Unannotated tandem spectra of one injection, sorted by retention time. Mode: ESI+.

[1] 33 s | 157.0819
79.0569 | 4% / 83.0844 | 5% / 97.0266 | 5% / 106.9914 | 7% / 116.9600 | 6%
122.0221 | 8% / 124.9999 | 6% / 126.9433 | 6% / 129.8928 | 6% / 129.9767 | 6%
134.0383 | 9% / 139.0697 | 13% / 148.9769 | 8% / 149.0676 | 6% / 157.0832 | 100%

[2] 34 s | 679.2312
337.0572 | 3% / 337.1027 | 56% / 338.0652 | 5% / 338.1089 | 11% / 365.1363 | 100%
366.1413 | 20% / 367.1437 | 6% / 436.3007 | 3% / 555.1155 | 3% / 625.9279 | 4%

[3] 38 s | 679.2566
337.1029 | 57% / 338.1039 | 10% / 365.0791 | 8% / 365.1341 | 100% / 366.1397 | 26%
367.1437 | 6%

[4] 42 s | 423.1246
85.0271 | 9% / 123.0423 | 38% / 124.0397 | 8% / 139.0378 | 52% / 150.9934 | 8%
157.0422 | 8% / 162.9801 | 13% / 165.0521 | 18% / 166.0597 | 8% / 170.0126 | 8%
178.0850 | 7% / 207.0594 | 13% / 209.0452 | 7% / 220.1255 | 8% / 261.0615 | 7%
273.0720 | 17% / 281.0620 | 9% / 291.0835 | 100% / 293.0851 | 8% / 296.8671 | 8%
325.6558 | 9% / 377.0654 | 7%

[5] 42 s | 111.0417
96.0093 | 16% / 111.0426 | 100%

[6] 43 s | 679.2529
251.7569 | 3% / 337.1021 | 56% / 338.1089 | 10% / 365.0827 | 3% / 365.1328 | 100%
366.1378 | 25% / 367.1480 | 4%

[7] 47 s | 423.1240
88.9069 | 4% / 123.0429 | 19% / 139.0360 | 36% / 147.0399 | 10% / 165.0565 | 4%
199.0151 | 3% / 200.1247 | 4% / 211.0593 | 4% / 211.1025 | 4% / 225.1032 | 3%
233.0798 | 3% / 273.0755 | 5% / 291.0853 | 100% / 292.0264 | 4% / 292.0981 | 11%
296.1410 | 4% / 320.2057 | 5% / 334.0941 | 4% / 339.1584 | 5% / 375.0698 | 4%
394.8595 | 4% / 407.1340 | 4%

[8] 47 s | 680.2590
337.1021 | 55% / 338.1097 | 12% / 339.1065 | 4% / 365.0790 | 5% / 365.1342 | 100%
366.1394 | 28% / 367.1257 | 4%

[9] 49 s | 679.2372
284.8800 | 3% / 334.1284 | 3% / 337.1014 | 58% / 338.1065 | 4% / 365.1349 | 100%
366.1398 | 29% / 426.9650 | 3% / 498.1268 | 3%

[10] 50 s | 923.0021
175.9893 | 12% / 229.9207 | 15% / 245.9369 | 7% / 247.9327 | 30% / 249.9317 | 9%
250.9139 | 10% / 319.9302 | 14% / 321.9308 | 28% / 339.9339 | 7% / 341.9350 | 15%
433.9394 | 14% / 451.9451 | 18% / 453.9451 | 9% / 543.9650 | 11% / 545.9539 | 9%
565.9651 | 17% / 657.9712 | 10% / 677.9753 | 83% / 678.9768 | 9% / 789.9825 | 100%
790.9905 | 23% / 808.0024 | 8%

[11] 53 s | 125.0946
83.0455 | 9% / 84.9602 | 19% / 102.9661 | 5% / 107.0825 | 45% / 110.0443 | 7%
110.0680 | 4% / 113.0575 | 6% / 125.0939 | 100%

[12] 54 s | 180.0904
85.0632 | 8% / 102.8873 | 8% / 109.0367 | 9% / 118.0397 | 8% / 119.0477 | 8%
125.0949 | 30% / 127.0498 | 15% / 134.9708 | 7% / 135.1718 | 8% / 143.0623 | 6%
143.1043 | 24% / 144.0621 | 8% / 151.0119 | 6% / 155.0351 | 6% / 155.9753 | 6%
156.0030 | 7% / 159.9673 | 6% / 163.0483 | 9% / 170.0569 | 16% / 171.0838 | 32%
177.0003 | 9% / 180.0925 | 100%

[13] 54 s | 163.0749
105.0315 | 90% / 118.0472 | 12% / 125.0210 | 9% / 140.0373 | 9% / 163.0727 | 100%

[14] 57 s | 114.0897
79.0519 | 2% / 90.9483 | 12% / 96.0774 | 2% / 97.0488 | 3% / 97.0660 | 3%
100.9406 | 4% / 108.9448 | 1% / 114.0893 | 100%

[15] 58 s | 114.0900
90.9470 | 5% / 95.0366 | 1% / 95.0477 | 2% / 96.0814 | 2% / 100.9405 | 5%
108.9554 | 3% / 114.0903 | 100%

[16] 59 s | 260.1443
85.0643 | 7% / 107.0847 | 11% / 118.0464 | 14% / 125.0916 | 26% / 130.0220 | 10%
135.9393 | 7% / 143.1058 | 55% / 157.9661 | 9% / 160.9372 | 7% / 165.0859 | 7%
171.0870 | 70% / 173.0419 | 7% / 180.0903 | 100% / 193.0773 | 10% / 197.0244 | 6%
215.0362 | 14% / 217.0694 | 12% / 218.0739 | 8% / 224.1723 | 7% / 231.0494 | 7%
238.1457 | 9% / 243.0300 | 19%

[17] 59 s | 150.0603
77.0362 | 10% / 105.0320 | 100% / 106.0312 | 7% / 118.0450 | 20% / 125.9860 | 6%
126.0139 | 4% / 126.9466 | 7% / 127.0517 | 8% / 127.1096 | 11% / 133.0657 | 5%
134.0197 | 5% / 139.0299 | 9% / 139.0541 | 5% / 144.9747 | 6% / 150.0629 | 70%

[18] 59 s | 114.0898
90.9455 | 11% / 100.9390 | 4% / 114.0899 | 100%

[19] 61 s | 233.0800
105.0328 | 13% / 125.0926 | 5% / 127.0525 | 5% / 163.0415 | 5% / 175.0757 | 7%
181.0369 | 5% / 183.0305 | 3% / 188.1086 | 7% / 199.9793 | 5% / 209.0652 | 7%
214.0629 | 4% / 215.0193 | 16% / 217.0727 | 11% / 218.0683 | 8% / 221.0718 | 5%
233.0765 | 100%

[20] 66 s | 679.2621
243.0999 | 3% / 337.1043 | 45% / 338.1065 | 12% / 365.0885 | 7% / 365.1350 | 100%
366.1414 | 25% / 367.1434 | 5%

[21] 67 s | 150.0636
95.0827 | 8% / 105.0321 | 100% / 106.0357 | 20% / 108.0343 | 12% / 108.9881 | 6%
117.0377 | 8% / 120.0430 | 12% / 137.0258 | 16% / 140.0244 | 12% / 145.9794 | 8%
150.0618 | 46%

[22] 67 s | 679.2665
337.1045 | 45% / 338.1057 | 15% / 339.1045 | 5% / 365.0922 | 6% / 365.1345 | 100%
366.1379 | 31%

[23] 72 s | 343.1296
105.0302 | 11% / 106.0347 | 5% / 163.0746 | 100% / 164.0775 | 10% / 179.0383 | 3%
183.0980 | 7% / 322.0854 | 4%

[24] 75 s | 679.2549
337.0573 | 6% / 337.1023 | 51% / 338.1121 | 9% / 365.1365 | 100% / 366.1387 | 25%
367.1422 | 4%

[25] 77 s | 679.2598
337.1037 | 42% / 338.1035 | 9% / 365.1343 | 100% / 366.1367 | 19% / 367.1385 | 6%

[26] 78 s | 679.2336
337.1049 | 32% / 338.1049 | 12% / 365.1353 | 100% / 366.1389 | 20%

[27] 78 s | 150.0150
84.9554 | 8% / 104.0050 | 7% / 105.0317 | 100% / 128.0180 | 10% / 131.9258 | 6%
150.0148 | 13%

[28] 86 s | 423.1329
123.0445 | 25% / 139.0388 | 40% / 161.0597 | 6% / 165.0540 | 11% / 167.0354 | 3%
167.0898 | 5% / 176.0222 | 4% / 179.0786 | 5% / 183.0990 | 4% / 208.0708 | 5%
223.0960 | 13% / 225.1074 | 19% / 233.0786 | 5% / 242.1075 | 5% / 249.0751 | 3%
268.1027 | 4% / 286.0707 | 4% / 291.0873 | 100% / 292.0937 | 11% / 293.0885 | 8%
355.2856 | 4% / 406.1769 | 4%

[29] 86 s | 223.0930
124.0398 | 9% / 157.0117 | 5% / 176.9370 | 5% / 178.0258 | 4% / 181.0406 | 5%
182.9454 | 5% / 199.9991 | 4% / 200.9751 | 5% / 209.0263 | 7% / 223.0960 | 100%

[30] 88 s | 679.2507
243.1029 | 4% / 337.1040 | 45% / 338.1103 | 12% / 365.1355 | 100% / 366.1394 | 22%
367.1397 | 7%

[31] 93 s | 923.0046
245.9349 | 5% / 247.9310 | 18% / 250.9109 | 6% / 265.9500 | 6% / 277.9221 | 4%
319.9249 | 4% / 321.9287 | 18% / 330.9649 | 5% / 453.9484 | 11% / 543.9556 | 5%
563.9740 | 6% / 565.9601 | 20% / 566.9673 | 5% / 657.9761 | 5% / 675.9868 | 5%
677.9753 | 33% / 678.9899 | 6% / 789.9269 | 6% / 789.9874 | 62% / 790.9868 | 8%
808.0139 | 6% / 923.0119 | 100%

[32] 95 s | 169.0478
83.0431 | 6% / 99.0171 | 4% / 109.0290 | 13% / 109.0601 | 4% / 111.0431 | 5%
111.9495 | 7% / 123.9598 | 7% / 124.0730 | 6% / 126.0233 | 10% / 127.0393 | 5%
141.0230 | 4% / 141.0553 | 32% / 144.9592 | 6% / 149.0530 | 7% / 150.0939 | 9%
151.0609 | 5% / 159.0486 | 4% / 160.0511 | 8% / 160.1456 | 6% / 169.0490 | 100%

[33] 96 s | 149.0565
105.0322 | 26% / 106.0345 | 2% / 107.0507 | 2% / 121.0280 | 1% / 126.9983 | 1%
131.0843 | 2% / 133.0268 | 1% / 134.0697 | 2% / 138.0426 | 2% / 149.0590 | 100%

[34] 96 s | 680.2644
243.0966 | 3% / 291.0918 | 4% / 337.1028 | 58% / 338.1094 | 12% / 365.0548 | 3%
365.0907 | 3% / 365.1356 | 100% / 366.1353 | 17%

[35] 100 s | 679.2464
337.1031 | 57% / 338.1089 | 15% / 365.1347 | 100% / 366.1363 | 15%

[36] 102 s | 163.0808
77.0351 | 9% / 105.0317 | 100% / 115.9541 | 6% / 135.9858 | 6% / 143.9980 | 6%
144.9839 | 7%

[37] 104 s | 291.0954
123.0420 | 63% / 124.0461 | 7% / 129.0806 | 3% / 139.0373 | 100% / 140.0385 | 7%
147.0453 | 13% / 151.0383 | 3% / 153.0559 | 4% / 161.0612 | 8% / 165.0517 | 26%
169.0513 | 3% / 189.0504 | 3% / 207.0660 | 13% / 249.0800 | 4% / 273.0700 | 5%

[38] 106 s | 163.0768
95.0434 | 6% / 105.0319 | 72% / 117.0436 | 5% / 119.9516 | 5% / 134.0429 | 11%
135.0098 | 5% / 139.9821 | 7% / 140.0349 | 8% / 148.0408 | 10% / 148.9843 | 8%
151.0145 | 5% / 163.0749 | 100%

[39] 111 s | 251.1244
103.0542 | 11% / 105.0347 | 10% / 129.0662 | 6% / 132.9929 | 8% / 160.0803 | 6%
165.0665 | 12% / 165.9933 | 5% / 178.0844 | 10% / 191.0618 | 8% / 197.0058 | 7%
204.0764 | 5% / 215.0242 | 7% / 222.0994 | 11% / 227.9334 | 9% / 235.0643 | 9%
240.0495 | 7% / 243.0537 | 6% / 245.9964 | 9% / 249.1037 | 6% / 251.1264 | 100%

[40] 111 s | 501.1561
112.0739 | 10% / 117.0670 | 6% / 131.0716 | 7% / 159.0006 | 6% / 168.0680 | 7%
178.9969 | 6% / 209.0298 | 5% / 215.0259 | 9% / 244.0442 | 5% / 288.7395 | 7%
289.1452 | 7% / 317.0928 | 6% / 329.0439 | 6% / 338.1046 | 11% / 353.9960 | 5%
384.1796 | 5% / 386.1213 | 6% / 420.1850 | 6% / 433.1102 | 7% / 468.1947 | 7%
499.1695 | 7% / 501.1538 | 100%

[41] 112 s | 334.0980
105.0319 | 6% / 137.0591 | 5% / 149.0584 | 100% / 150.0622 | 21% / 167.0719 | 5%
315.0510 | 3% / 334.0940 | 3%

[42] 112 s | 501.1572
137.0625 | 8% / 147.0801 | 5% / 185.0803 | 6% / 187.0609 | 6% / 197.0111 | 9%
221.0716 | 7% / 225.1650 | 5% / 245.1205 | 5% / 247.1210 | 6% / 261.1140 | 6%
263.0159 | 5% / 285.1353 | 5% / 320.9994 | 5% / 355.0862 | 5% / 355.2968 | 7%
385.1673 | 5% / 427.1006 | 5% / 430.1456 | 6% / 438.1430 | 5% / 498.6564 | 5%
499.1513 | 7% / 501.1599 | 100%

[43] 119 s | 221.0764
105.0094 | 6% / 105.0331 | 15% / 105.0535 | 4% / 114.0978 | 8% / 117.0573 | 4%
136.1029 | 6% / 169.0013 | 5% / 172.0778 | 4% / 173.1178 | 5% / 178.1202 | 5%
188.0518 | 5% / 191.0955 | 5% / 193.1215 | 4% / 193.2034 | 8% / 195.1009 | 5%
196.9194 | 4% / 208.0774 | 6% / 208.9357 | 6% / 208.9816 | 3% / 215.0116 | 4%
217.0220 | 6% / 221.0784 | 100%

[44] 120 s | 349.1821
98.9727 | 4% / 105.0304 | 10% / 110.0371 | 4% / 125.0586 | 7% / 139.0361 | 5%
153.0533 | 33% / 154.0368 | 8% / 154.0606 | 6% / 155.0635 | 5% / 158.9840 | 5%
170.0586 | 10% / 182.0747 | 5% / 184.8154 | 4% / 185.0806 | 100% / 186.0871 | 24%
188.0815 | 5% / 197.0717 | 4% / 216.2615 | 4% / 229.0261 | 5% / 242.0801 | 6%
249.1075 | 5% / 349.1842 | 71%

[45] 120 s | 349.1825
136.0428 | 4% / 139.0359 | 4% / 151.0903 | 3% / 153.0518 | 12% / 154.0631 | 11%
165.0898 | 4% / 185.0795 | 45% / 186.0879 | 17% / 207.1108 | 5% / 216.0863 | 4%
216.1617 | 3% / 223.0889 | 3% / 225.0639 | 4% / 236.0633 | 4% / 251.1304 | 4%
266.8163 | 5% / 277.0146 | 3% / 287.0927 | 4% / 295.1612 | 4% / 303.0829 | 4%
347.1681 | 5% / 349.1820 | 100%

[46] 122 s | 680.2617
294.9695 | 3% / 337.1024 | 43% / 338.1073 | 16% / 365.1359 | 100% / 366.1370 | 22%
367.1395 | 7% / 527.6213 | 3%

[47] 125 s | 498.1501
133.0476 | 19% / 139.0912 | 9% / 153.0519 | 13% / 154.0624 | 12% / 185.0794 | 100%
186.9727 | 10% / 202.0079 | 10% / 209.0807 | 31% / 227.0965 | 14% / 240.1114 | 9%
251.0890 | 9% / 279.0424 | 9% / 281.1015 | 13% / 299.1088 | 15% / 317.0851 | 13%
317.1223 | 29% / 337.1028 | 23% / 341.1303 | 9% / 347.1409 | 9% / 351.1026 | 9%
389.6762 | 13% / 498.1497 | 34%

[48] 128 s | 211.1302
95.0460 | 11% / 95.0798 | 6% / 99.0422 | 9% / 100.0472 | 7% / 105.0338 | 32%
109.0656 | 5% / 123.0795 | 6% / 132.0524 | 6% / 135.0769 | 8% / 149.0595 | 100%
150.0623 | 12% / 151.1141 | 10% / 153.0923 | 12% / 164.0126 | 5% / 164.0608 | 8%
169.1227 | 19% / 175.1084 | 5% / 181.0791 | 6% / 186.9673 | 6% / 193.0819 | 15%
193.1233 | 9% / 202.1325 | 6%

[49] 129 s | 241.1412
87.0394 | 4% / 99.0452 | 5% / 105.0326 | 15% / 109.1031 | 6% / 121.1021 | 4%
123.0835 | 5% / 137.1024 | 7% / 154.1127 | 6% / 163.0555 | 5% / 164.0809 | 6%
177.0895 | 5% / 181.0699 | 5% / 191.0716 | 6% / 193.1261 | 8% / 194.0779 | 5%
198.0509 | 5% / 205.0781 | 5% / 221.0645 | 10% / 222.0785 | 5% / 224.1028 | 5%
230.0553 | 4% / 241.1422 | 100%

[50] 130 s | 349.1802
86.0950 | 14% / 87.0371 | 9% / 107.0477 | 8% / 167.0728 | 14% / 185.0769 | 24%
186.0818 | 15% / 193.0890 | 8% / 195.0375 | 8% / 196.0064 | 12% / 203.0470 | 9%
231.0444 | 9% / 255.1244 | 9% / 267.1176 | 8% / 287.0955 | 9% / 299.0691 | 8%
303.1100 | 9% / 306.9915 | 8% / 311.1233 | 9% / 315.1312 | 8% / 333.2224 | 8%
341.8034 | 8% / 349.1823 | 100%

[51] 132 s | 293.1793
86.0982 | 8% / 107.0472 | 25% / 108.0498 | 8% / 114.0988 | 13% / 123.0434 | 7%
130.0881 | 7% / 131.1280 | 12% / 148.0271 | 7% / 150.0881 | 8% / 164.1062 | 8%
168.0630 | 8% / 191.0470 | 7% / 197.0118 | 9% / 214.1122 | 8% / 244.0054 | 7%
250.9642 | 7% / 256.1063 | 10% / 272.1200 | 8% / 278.1167 | 9% / 285.1415 | 8%
290.1430 | 9% / 293.1806 | 100%

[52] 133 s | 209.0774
96.0530 | 5% / 96.0881 | 10% / 102.9727 | 4% / 105.0314 | 11% / 109.0631 | 4%
132.0502 | 5% / 132.9608 | 6% / 143.0409 | 9% / 148.9914 | 4% / 149.0599 | 17%
149.0998 | 4% / 151.1105 | 6% / 153.0674 | 3% / 163.0353 | 4% / 167.0174 | 5%
175.1100 | 6% / 178.0466 | 4% / 178.0612 | 4% / 191.0742 | 5% / 191.1366 | 4%
198.0420 | 7% / 209.0792 | 100%

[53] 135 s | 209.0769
85.0792 | 7% / 99.0366 | 7% / 105.0333 | 25% / 109.0659 | 6% / 143.9962 | 8%
147.1177 | 6% / 148.0810 | 8% / 149.0576 | 39% / 162.1127 | 6% / 181.0838 | 8%
185.0285 | 10% / 186.0450 | 8% / 187.0601 | 17% / 199.0666 | 8% / 204.1511 | 6%
209.0750 | 100%

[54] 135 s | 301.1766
107.0450 | 4% / 113.0678 | 2% / 116.0712 | 2% / 147.1203 | 6% / 149.0622 | 3%
155.0846 | 2% / 167.0824 | 2% / 173.1381 | 3% / 179.1137 | 2% / 193.0819 | 2%
195.0790 | 2% / 196.0410 | 3% / 223.0750 | 3% / 237.0892 | 4% / 255.0969 | 7%
263.1564 | 3% / 272.1552 | 5% / 284.1597 | 2% / 292.1702 | 2% / 297.1085 | 7%
298.1155 | 3% / 301.1772 | 100%

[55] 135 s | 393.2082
84.0805 | 2% / 85.0618 | 1% / 120.0838 | 2% / 149.0232 | 2% / 164.1043 | 1%
166.0868 | 1% / 170.0575 | 2% / 216.0868 | 3% / 217.0782 | 2% / 218.1170 | 2%
234.0992 | 1% / 240.0859 | 2% / 250.1240 | 1% / 268.0841 | 2% / 273.0629 | 2%
279.1276 | 1% / 300.1049 | 2% / 319.1047 | 1% / 323.0431 | 2% / 334.1401 | 1%
361.1277 | 2% / 393.2087 | 100%

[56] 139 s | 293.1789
97.0744 | 2% / 107.0467 | 3% / 114.1002 | 5% / 131.1289 | 8% / 161.0606 | 1%
167.1009 | 1% / 177.0536 | 2% / 184.1103 | 1% / 188.0455 | 1% / 191.0711 | 1%
195.0780 | 2% / 203.0646 | 1% / 209.0843 | 1% / 214.1209 | 5% / 219.0626 | 2%
223.0741 | 3% / 255.1003 | 5% / 264.1588 | 2% / 272.1651 | 1% / 284.1740 | 1%
290.1369 | 1% / 293.1786 | 100%

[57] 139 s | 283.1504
84.0792 | 2% / 105.0307 | 4% / 133.0587 | 3% / 133.0870 | 2% / 151.0415 | 4%
172.0617 | 5% / 199.0790 | 2% / 205.1457 | 3% / 209.1165 | 3% / 211.9373 | 3%
220.0388 | 3% / 222.0791 | 2% / 224.0945 | 2% / 238.1091 | 2% / 240.9226 | 2%
261.1767 | 3% / 263.0925 | 4% / 265.1403 | 11% / 265.1962 | 2% / 281.1365 | 17%
281.1881 | 2% / 283.1512 | 100%

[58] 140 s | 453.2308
149.0597 | 18% / 177.0894 | 8% / 189.9908 | 7% / 202.0582 | 7% / 209.0658 | 8%
247.1357 | 8% / 259.0570 | 11% / 259.9592 | 9% / 263.0185 | 8% / 273.1485 | 9%
293.1749 | 12% / 293.6828 | 19% / 315.1307 | 8% / 332.1608 | 10% / 334.0969 | 14%
365.1668 | 8% / 409.1624 | 8% / 435.2212 | 24% / 446.2067 | 8% / 450.7120 | 8%
451.2177 | 8% / 453.2254 | 100%

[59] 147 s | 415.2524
89.0576 | 77% / 133.0849 | 100% / 149.0553 | 20% / 166.1177 | 12% / 177.1105 | 61%
205.0831 | 15% / 215.1391 | 12% / 221.1462 | 12% / 233.0812 | 34% / 239.1306 | 12%
245.1973 | 11% / 291.0695 | 11% / 299.0798 | 16% / 311.0671 | 11% / 324.1905 | 11%
371.2267 | 23% / 387.1046 | 12% / 390.1137 | 12% / 395.2900 | 12% / 413.1434 | 17%
413.2203 | 22% / 415.2486 | 73%

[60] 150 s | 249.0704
81.0322 | 11% / 97.0792 | 7% / 120.0694 | 10% / 134.0814 | 6% / 139.0339 | 11%
168.1606 | 13% / 171.0972 | 12% / 185.1064 | 6% / 189.1339 | 13% / 191.0635 | 11%
192.0480 | 8% / 197.0112 | 10% / 198.0598 | 8% / 207.1025 | 10% / 213.1559 | 8%
214.0427 | 6% / 215.0257 | 32% / 218.0779 | 14% / 230.1587 | 20% / 245.1466 | 10%
247.0290 | 9% / 249.0716 | 100%

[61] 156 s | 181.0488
97.9711 | 10% / 105.0146 | 5% / 107.0826 | 4% / 110.0329 | 5% / 119.0452 | 5%
120.0195 | 3% / 121.0380 | 4% / 123.0447 | 6% / 123.0698 | 6% / 130.0807 | 4%
138.0307 | 4% / 138.9914 | 5% / 145.1030 | 4% / 157.0432 | 5% / 159.0630 | 10%
163.1097 | 4% / 164.0741 | 10% / 170.9971 | 5% / 171.1852 | 4% / 177.0604 | 4%
179.0697 | 5% / 181.0461 | 100%

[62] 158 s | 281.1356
82.9794 | 4% / 83.0490 | 7% / 101.0557 | 3% / 105.0329 | 5% / 113.0490 | 5%
123.0406 | 6% / 137.0494 | 4% / 165.0851 | 9% / 167.0652 | 4% / 180.9285 | 5%
198.1299 | 3% / 217.1144 | 4% / 219.0833 | 5% / 226.1860 | 4% / 230.0674 | 3%
251.1265 | 14% / 261.1717 | 4% / 264.1323 | 4% / 264.1578 | 4% / 265.1431 | 6%
268.0591 | 4% / 281.1364 | 100%

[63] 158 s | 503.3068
89.0581 | 80% / 116.0654 | 13% / 132.1098 | 12% / 133.0846 | 100% / 175.0908 | 13%
177.1091 | 71% / 185.0881 | 10% / 221.1366 | 27% / 233.9527 | 9% / 234.0670 | 10%
263.1350 | 12% / 265.1657 | 18% / 267.1548 | 32% / 271.0655 | 9% / 337.1061 | 20%
373.1497 | 11% / 397.2486 | 11% / 409.1624 | 10% / 416.2648 | 10% / 475.1288 | 10%
482.2467 | 10% / 503.3090 | 69%

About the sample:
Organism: Homo sapiens
Instrument: maXis
Preparation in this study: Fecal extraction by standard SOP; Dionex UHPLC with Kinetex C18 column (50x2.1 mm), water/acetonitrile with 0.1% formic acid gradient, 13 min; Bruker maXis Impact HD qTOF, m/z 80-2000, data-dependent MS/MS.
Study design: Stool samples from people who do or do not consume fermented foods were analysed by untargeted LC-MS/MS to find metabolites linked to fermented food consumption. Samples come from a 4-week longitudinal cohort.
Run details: material: feces
Project: Danone fermentation study
